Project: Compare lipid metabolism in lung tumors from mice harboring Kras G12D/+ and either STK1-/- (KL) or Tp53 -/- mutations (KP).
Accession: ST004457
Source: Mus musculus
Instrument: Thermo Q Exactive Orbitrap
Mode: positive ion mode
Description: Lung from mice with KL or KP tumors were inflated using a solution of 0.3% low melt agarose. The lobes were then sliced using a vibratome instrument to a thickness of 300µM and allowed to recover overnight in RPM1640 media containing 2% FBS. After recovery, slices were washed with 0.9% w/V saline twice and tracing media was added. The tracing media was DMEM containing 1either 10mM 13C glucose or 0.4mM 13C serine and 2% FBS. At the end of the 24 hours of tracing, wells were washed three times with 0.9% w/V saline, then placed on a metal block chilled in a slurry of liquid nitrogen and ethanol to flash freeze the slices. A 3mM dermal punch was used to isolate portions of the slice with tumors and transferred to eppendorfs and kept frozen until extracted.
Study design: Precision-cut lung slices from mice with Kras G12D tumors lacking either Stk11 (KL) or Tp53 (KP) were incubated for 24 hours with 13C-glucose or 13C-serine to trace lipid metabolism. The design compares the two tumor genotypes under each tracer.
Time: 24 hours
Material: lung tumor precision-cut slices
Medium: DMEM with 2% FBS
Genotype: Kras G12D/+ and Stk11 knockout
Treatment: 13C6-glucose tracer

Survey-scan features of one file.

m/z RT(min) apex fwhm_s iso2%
747.563 12.48 1.1e7 7 16
1486.120 12.48 9.2e6 5 -
738.542 12.48 9.0e6 6 -
744.553 12.50 1.0e8 6 13
809.652 12.50 6.8e7 10 14
677.530 12.50 8.3e6 6 -
1438.154 12.52 1.4e7 6 73
1507.181 12.52 1.0e7 7 44
676.527 12.52 1.9e7 6 -
720.589 12.54 5.4e8 6 10
732.631 12.55 7.6e6 6 107
839.625 12.56 2.1e7 6 21
797.579 12.56 8.7e6 5 21
1441.175 12.56 8.0e6 5 22
777.610 12.56 7.0e6 6 -
836.615 12.57 1.0e8 6 16
794.569 12.57 7.4e7 5 13
779.631 12.57 5.7e7 6 11
774.600 12.57 3.1e7 7 13
550.628 12.57 1.3e7 11 -
820.621 12.58 1.1e7 7 -
785.653 12.59 8.9e6 6 19
702.543 12.60 1.7e8 6 10
744.590 12.60 9.6e7 6 -
900.801 12.60 2.2e7 22 -
829.647 12.60 2.0e7 5 15
874.767 12.62 8.3e6 21 10
795.608 12.63 2.8e7 6 -
901.804 12.63 1.4e7 22 -
754.564 12.64 2.4e7 5 16
870.754 12.64 1.5e7 20 -
824.769 12.64 7.6e6 18 -
706.540 12.65 1.9e7 6 14
873.764 12.65 1.6e7 21 -
608.524 12.65 7.0e6 6 10
709.550 12.66 1.1e7 5 12
746.605 12.66 2.5e8 6 12
680.480 12.67 1.5e7 5 10
663.453 12.68 1.5e8 5 11
812.615 12.68 1.4e8 6 17
770.569 12.68 3.7e7 6 14
818.605 12.68 2.8e7 6 -
704.559 12.68 2.7e7 5 12
815.626 12.68 2.2e7 6 18
776.558 12.69 1.6e8 6 -
759.637 12.69 5.8e7 5 12
796.620 12.70 9.9e7 6 16
755.578 12.71 1.7e7 5 58
685.550 12.72 1.3e7 6 12
682.540 12.72 2.2e7 6 16
824.615 12.75 8.0e6 6 15
762.600 12.76 4.2e8 6 14
765.610 12.76 1.3e8 6 15
794.605 12.76 5.4e7 6 -
778.574 12.76 4.6e7 13 13
752.559 12.77 2.5e8 6 -
820.621 12.77 2.7e7 7 -
794.708 12.77 2.2e7 6 13
800.615 12.77 7.4e6 7 19
862.631 12.79 8.1e6 18 -
558.509 12.79 1.6e7 5 7
661.550 12.79 1.2e7 5 9
523.472 12.80 3.5e7 5 9
728.558 12.80 2.8e7 10 -
526.482 12.80 1.6e7 5 9
658.540 12.80 1.5e7 5 13
770.605 12.80 1.1e7 9 -
822.636 12.82 2.2e7 7 16
843.647 12.82 8.6e6 12 33
785.653 12.83 9.4e7 9 16
697.365 12.85 4.9e7 4 4
634.540 12.85 1.5e7 5 10
754.574 12.86 3.9e7 5 13
788.616 12.86 5.4e8 6 15
746.569 12.86 1.5e8 5 12
791.625 12.86 1.2e8 6 17
772.620 12.86 1.9e7 9 -
1576.225 12.87 1.0e7 5 53
838.631 12.90 9.3e7 8 19
796.585 12.90 9.2e7 7 14
841.641 12.90 2.4e7 12 -
799.594 12.90 1.1e7 7 27
1599.276 12.90 9.6e6 5 57
811.668 12.93 1.1e9 7 15
1622.329 12.93 7.9e6 5 51
587.534 12.95 1.2e7 6 9
549.487 12.96 7.1e7 7 8
584.524 12.96 5.4e7 7 8
833.649 12.96 1.8e7 8 14
761.652 12.96 9.6e6 7 19
552.497 12.97 1.7e7 6 8
972.734 13.00 9.9e6 5 18
831.694 13.00 1.1e7 7 16
950.817 13.00 7.2e6 41 28
772.585 13.01 7.0e6 8 18
658.540 13.02 9.5e7 5 12
661.550 13.02 5.7e7 5 9
641.513 13.02 1.2e7 5 14
773.652 13.02 8.1e6 7 15
644.523 13.02 7.0e6 5 8
787.668 13.03 1.8e7 7 16
616.529 13.03 1.1e7 5 9
817.641 13.06 1.6e7 8 27
814.631 13.07 5.4e7 8 19
846.754 13.07 3.8e7 18 -
849.764 13.08 4.9e7 17 16
799.668 13.08 3.8e7 12 14
758.221 13.09 1.1e7 5 45
847.757 13.11 2.1e7 19 -
837.684 13.11 1.8e7 8 -
620.523 13.11 1.2e7 5 10
634.540 13.12 1.2e8 6 10
637.550 13.12 5.2e7 6 10
617.513 13.12 2.9e7 5 11
599.503 13.12 1.6e7 5 12
639.495 13.12 1.0e7 5 9
746.605 13.13 2.4e7 7 11
822.600 13.13 1.1e7 7 15
838.687 13.13 9.8e6 8 8
848.760 13.13 7.9e6 19 -
644.597 13.15 3.1e7 6 13
684.556 13.15 2.3e7 5 12
626.586 13.15 2.2e7 7 10
864.647 13.15 1.5e7 9 18
687.566 13.15 1.0e7 5 12
610.540 13.16 1.4e8 6 10
613.550 13.16 6.0e7 6 8
575.503 13.17 8.3e7 6 9
578.513 13.17 3.5e7 5 8
615.495 13.17 1.2e7 6 8
822.636 13.17 1.0e7 12 -
840.647 13.20 1.1e7 12 -
813.684 13.21 1.8e8 7 18
565.566 13.21 2.0e7 6 7
748.621 13.21 1.7e7 7 13
817.697 13.21 6.8e6 7 40
970.785 13.22 1.8e7 18 29
874.767 13.22 1.2e7 17 -
923.780 13.24 1.7e8 19 -
730.574 13.24 3.5e7 6 -
973.795 13.24 2.4e7 18 -
663.566 13.25 2.2e7 6 13
772.621 13.25 7.1e6 8 -
780.590 13.26 6.4e7 6 11
643.529 13.26 7.2e6 5 13
824.652 13.27 4.6e7 8 16
660.556 13.27 3.9e7 6 12
925.786 13.27 3.3e7 18 4
873.764 13.27 2.3e7 17 -
974.798 13.27 1.6e7 18 -
920.770 13.29 1.2e8 17 28
870.754 13.29 1.2e7 18 -
603.571 13.29 1.1e7 5 8
568.534 13.29 1.1e7 5 10
636.556 13.30 4.0e7 6 11
639.566 13.30 1.5e7 5 8
848.616 13.30 7.8e6 6 15
601.519 13.32 1.6e7 5 9
926.816 13.32 1.3e7 14 -
804.590 13.33 1.4e7 5 -
774.637 13.33 1.3e7 6 14
890.663 13.33 8.4e6 6 -
690.618 13.34 2.0e7 18 -
809.650 13.34 8.1e6 4 -
782.606 13.34 8.1e6 5 19
787.668 13.34 2.9e8 5 15
810.682 13.35 7.7e6 5 10
771.637 13.38 7.3e6 7 13
813.684 13.41 1.5e9 8 15
822.739 13.41 2.1e7 7 15
836.668 13.41 1.6e7 15 -
1626.361 13.41 3.4e7 5 57
835.665 13.45 3.1e7 15 -
691.621 13.46 1.0e7 18 -
824.614 13.46 7.6e6 6 17
627.641 13.47 1.2e7 5 -
609.630 13.48 9.9e6 5 10
866.663 13.49 1.7e7 7 21
551.503 13.51 1.3e8 6 10
586.540 13.51 7.2e7 5 10
554.513 13.51 7.0e7 6 8
589.550 13.51 3.8e7 5 8
566.553 13.51 9.2e6 5 -
568.560 13.51 7.8e6 5 -
591.495 13.51 7.0e6 5 9
816.647 13.55 1.5e7 9 17
725.396 13.56 5.0e7 5 5
974.750 13.59 7.0e6 6 24
620.597 13.60 1.6e7 6 15
602.586 13.60 1.3e7 5 16
839.699 13.62 5.6e7 7 15
898.776 13.62 3.5e7 19 -
899.780 13.63 2.6e8 17 17
642.545 13.63 8.6e7 6 4
625.519 13.63 2.1e7 6 -
904.735 13.64 1.0e7 16 19
832.240 13.66 1.1e7 6 52
896.770 13.67 1.3e8 20 -
615.566 13.67 2.7e7 6 10
612.556 13.68 6.0e7 6 10
789.684 13.68 3.6e7 7 20
580.529 13.68 2.7e7 6 9
646.613 13.68 1.9e8 6 12
628.602 13.68 1.4e8 6 12
577.519 13.68 6.2e7 6 10
668.594 13.68 1.5e7 5 12
842.663 13.69 1.1e7 11 -
815.699 13.75 2.4e8 7 17
801.684 13.75 5.0e7 7 13
837.682 13.75 1.1e7 8 -
689.581 13.75 7.2e6 5 11
618.545 13.75 7.8e7 6 7
686.571 13.75 3.8e7 5 11
601.519 13.75 3.8e7 5 -
644.561 13.78 1.9e8 5 10
627.534 13.78 5.4e7 6 11
649.516 13.78 1.7e7 6 11
655.603 13.79 1.5e7 6 11
827.700 13.82 1.3e7 15 14
850.633 13.82 9.2e6 6 18
666.639 13.82 6.8e6 6 -
850.785 13.86 3.5e8 19 -
892.679 13.86 1.2e7 7 -
880.775 13.86 1.2e7 16 -
902.807 13.86 9.0e6 16 4
662.571 13.87 6.6e7 6 12
645.545 13.87 1.3e7 5 11
665.581 13.87 1.3e7 6 12
851.788 13.89 2.1e8 20 6
900.800 13.89 3.5e7 14 -
893.682 13.89 7.2e6 7 -
620.561 13.89 5.3e7 5 9
868.679 13.89 1.3e7 9 -
855.740 13.89 1.0e7 18 -
625.516 13.89 7.0e6 5 -
603.534 13.91 4.2e7 8 10
641.581 13.92 1.2e7 7 13
869.682 13.93 6.9e6 9 -
638.571 13.94 3.0e7 7 11
949.795 13.96 7.2e7 18 19
946.785 13.96 4.4e7 24 28
648.628 13.98 5.6e7 5 17
593.597 14.01 1.3e7 6 9
688.587 14.02 9.7e6 6 15
812.697 14.03 1.5e7 6 11
877.725 14.03 7.0e6 12 23
629.550 14.04 2.3e7 6 11
875.779 14.05 1.8e8 17 18
872.770 14.05 1.8e8 17 22
924.801 14.05 8.8e7 27 -
646.576 14.05 6.1e7 5 10
880.735 14.05 7.7e6 13 18
631.603 14.06 1.3e7 6 11
596.565 14.07 1.1e7 5 -
821.719 14.12 8.4e6 8 43
815.700 14.13 7.7e8 8 16
837.681 14.13 2.6e7 9 15
622.613 14.19 3.2e7 5 14
604.602 14.19 3.0e7 5 14
841.715 14.20 2.5e7 9 17
796.739 14.20 2.4e7 18 -
800.752 14.20 1.7e7 18 -
799.749 14.23 3.4e7 18 -
637.662 14.23 1.4e7 6 10
906.259 14.23 8.6e6 5 71
655.672 14.24 2.1e7 6 9
648.629 14.28 2.4e8 6 11
630.618 14.28 1.8e8 6 12
670.610 14.28 1.8e7 6 11
716.634 14.30 4.1e7 16 13
617.582 14.34 7.3e6 5 12
582.544 14.35 1.1e7 5 12
614.571 14.35 9.1e6 6 13
579.534 14.36 1.4e7 6 11
881.826 14.36 1.3e7 23 -
879.820 14.37 8.3e6 25 -
753.428 14.40 3.8e7 6 5
537.524 14.40 2.3e7 6 8
555.534 14.40 1.8e7 5 8
572.561 14.40 1.4e7 5 7
646.577 14.43 1.0e7 7 -
925.797 14.44 1.3e8 25 17
922.786 14.44 6.7e7 20 -
844.679 14.44 9.6e6 16 -
930.750 14.44 8.9e6 16 -
671.573 14.47 1.1e7 15 -
666.618 14.48 1.2e8 16 13
670.576 14.48 9.6e6 6 -
674.644 14.50 1.3e7 6 14
656.634 14.50 7.6e6 6 -
817.715 14.51 5.7e7 8 20
624.629 14.51 1.5e7 6 -
870.695 14.51 8.4e6 12 -
640.587 14.52 2.4e7 6 11
605.550 14.52 2.1e7 6 9
918.695 14.52 9.2e6 8 19
632.634 14.52 7.5e6 8 18
690.603 14.53 7.8e6 6 14
852.647 14.57 1.3e7 6 15
598.577 14.57 1.1e7 7 9
563.539 14.57 8.5e6 6 8
648.593 14.58 1.6e7 6 12
581.550 14.58 8.4e6 6 9
650.644 14.60 7.7e7 6 18
829.715 14.62 9.2e6 8 -
646.577 14.64 1.2e7 6 -
636.629 14.64 8.9e6 6 13
618.618 14.64 7.2e6 6 15
894.695 14.65 1.4e7 8 -
672.592 14.65 1.3e7 6 12
734.569 14.67 1.8e7 2 9
813.684 14.67 1.7e7 2 -
732.554 14.67 1.1e7 2 -
975.811 14.69 1.4e7 34 -
972.801 14.69 1.2e7 23 29
813.684 14.82 8.4e6 2 -
903.801 14.84 1.5e7 19 -
856.775 14.87 2.4e7 21 18
926.816 14.87 2.4e7 28 -
902.800 14.88 5.4e7 21 -
980.277 14.88 1.1e7 5 78
898.784 14.91 1.1e8 19 -
927.820 14.91 1.8e7 34 -
901.799 14.97 1.3e8 48 -
825.764 14.98 1.2e8 17 17
822.754 14.98 9.1e7 17 21
950.817 14.98 2.0e7 39 -
899.781 15.05 1.9e8 27 -
896.770 15.05 1.2e8 21 -
904.734 15.06 8.8e6 24 -
650.644 15.12 1.6e8 7 14
632.634 15.12 1.4e8 7 13
843.731 15.12 9.7e6 10 -
654.657 15.12 6.9e6 7 89
672.626 15.12 7.9e6 7 -
900.793 15.18 2.4e8 20 -
556.530 15.18 8.1e6 7 9
951.813 15.21 1.9e7 79 -
676.660 15.21 7.0e6 6 15
716.634 15.29 7.3e6 15 16
607.566 15.37 8.3e6 7 -
781.459 15.40 2.3e7 6 6
872.711 15.44 9.8e6 11 -
952.814 15.46 8.8e6 59 -
652.660 15.52 4.7e7 7 29
656.673 15.52 1.2e7 7 96
877.804 15.54 1.6e8 22 6
881.756 15.54 1.3e7 22 13
882.790 15.56 5.5e7 23 21
876.795 15.61 2.9e8 36 -
1054.296 15.66 1.0e7 6 84
905.835 15.69 7.3e6 39 -
692.633 15.74 2.6e7 18 13
948.801 15.80 1.3e7 42 -
742.649 15.81 1.5e7 18 -
927.801 15.81 1.4e7 21 -
973.804 15.83 7.1e6 23 -
875.780 15.88 3.4e8 19 -
922.785 15.88 7.7e7 26 -
877.786 15.88 5.4e7 15 -
874.777 15.88 5.1e7 20 -
880.734 15.88 1.7e7 21 -
926.798 15.89 4.6e7 24 -
975.811 15.89 1.9e7 20 34
972.801 15.89 9.8e6 23 -
872.770 15.94 2.2e8 20 -
878.788 15.94 1.0e7 18 -
925.796 15.98 1.1e8 26 -
924.794 15.98 2.5e7 25 -
877.725 15.98 1.1e7 20 -
952.832 15.99 9.7e6 74 -
926.816 16.16 5.2e7 28 -
927.817 16.20 4.3e7 33 -
976.833 16.20 9.9e6 33 -
851.780 16.30 3.9e8 19 16
848.770 16.30 3.0e8 19 22
928.819 16.31 1.5e7 34 -
853.725 16.31 1.4e7 20 -
857.737 16.31 9.7e6 19 -
854.789 16.33 1.3e7 19 -
856.734 16.34 1.7e7 20 -
854.728 16.34 7.0e6 20 -
928.775 16.44 1.1e7 16 22
584.561 16.45 2.1e7 8 8
1128.315 16.60 9.8e6 7 106
951.811 16.67 4.7e7 23 23
908.805 16.67 1.9e7 29 -
903.801 16.68 1.7e7 16 9
809.490 16.68 7.4e6 7 11
902.806 16.72 2.3e8 21 -
901.796 16.72 2.3e8 22 -
898.786 16.72 1.5e8 26 25
858.790 16.72 2.6e7 24 -
904.823 16.72 2.0e7 57 -
906.750 16.72 1.3e7 24 -
903.742 16.79 8.5e6 28 -
972.801 16.80 3.7e7 17 28
975.811 16.83 2.4e7 17 20
903.819 16.84 5.2e7 59 -
864.801 16.84 8.7e6 21 17
